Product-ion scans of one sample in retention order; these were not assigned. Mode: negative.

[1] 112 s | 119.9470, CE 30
{"peak_list": [[41.014, 8], [41.998, 4], [44.998, 3], [59.014, 5], [61.988, 50], [65.014, 3], [66.010, 18], [73.029, 3], [76.970, 3], [79.957, 60], [89.966, 8], [92.025, 3], [93.021, 100]]}

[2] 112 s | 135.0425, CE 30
{"peak_list": [[66.010, 3], [93.021, 2], [108.032, 2], [109.942, 100], [135.042, 4]]}

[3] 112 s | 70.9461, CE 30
{"peak_list": [[40.442, 14], [46.381, 15], [70.946, 100]]}

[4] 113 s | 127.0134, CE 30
{"peak_list": [[41.015, 15], [41.999, 68], [72.943, 36], [79.957, 56], [84.021, 26], [95.952, 16], [98.036, 20], [107.118, 15], [127.014, 100]]}

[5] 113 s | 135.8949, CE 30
{"peak_list": [[109.942, 100], [135.895, 2]]}

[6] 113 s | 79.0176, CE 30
{"peak_list": [[45.730, 14], [46.602, 17], [55.258, 16], [79.017, 100]]}

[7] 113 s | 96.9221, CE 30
{"peak_list": [[41.999, 3], [44.998, 2], [60.993, 20], [61.988, 2], [71.907, 1], [77.970, 1], [78.959, 7], [78.967, 2], [79.957, 1], [96.922, 100]]}

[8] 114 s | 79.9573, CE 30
{"peak_list": [[43.437, 8], [71.679, 8], [79.957, 100]]}

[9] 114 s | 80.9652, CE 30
{"peak_list": [[48.911, 9], [66.918, 9], [80.965, 100]]}

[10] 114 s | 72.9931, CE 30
{"peak_list": [[40.621, 5], [44.998, 29], [72.993, 100]]}

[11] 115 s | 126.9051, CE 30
{"peak_list": [[41.999, 22], [70.946, 8], [72.943, 21], [79.958, 21], [84.021, 13], [95.953, 11], [98.037, 7], [126.905, 100]]}

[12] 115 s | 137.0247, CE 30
{"peak_list": [[109.942, 100], [110.946, 6], [111.937, 98]]}

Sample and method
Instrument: Thermo Orbitrap Exploris 120
Run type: pooled QC
Run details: material: Tumor cells; chromatography: HILIC; ACQUITY UPLC BEH Amide (150 x 2.1 mm, 1.7 μm)
Study: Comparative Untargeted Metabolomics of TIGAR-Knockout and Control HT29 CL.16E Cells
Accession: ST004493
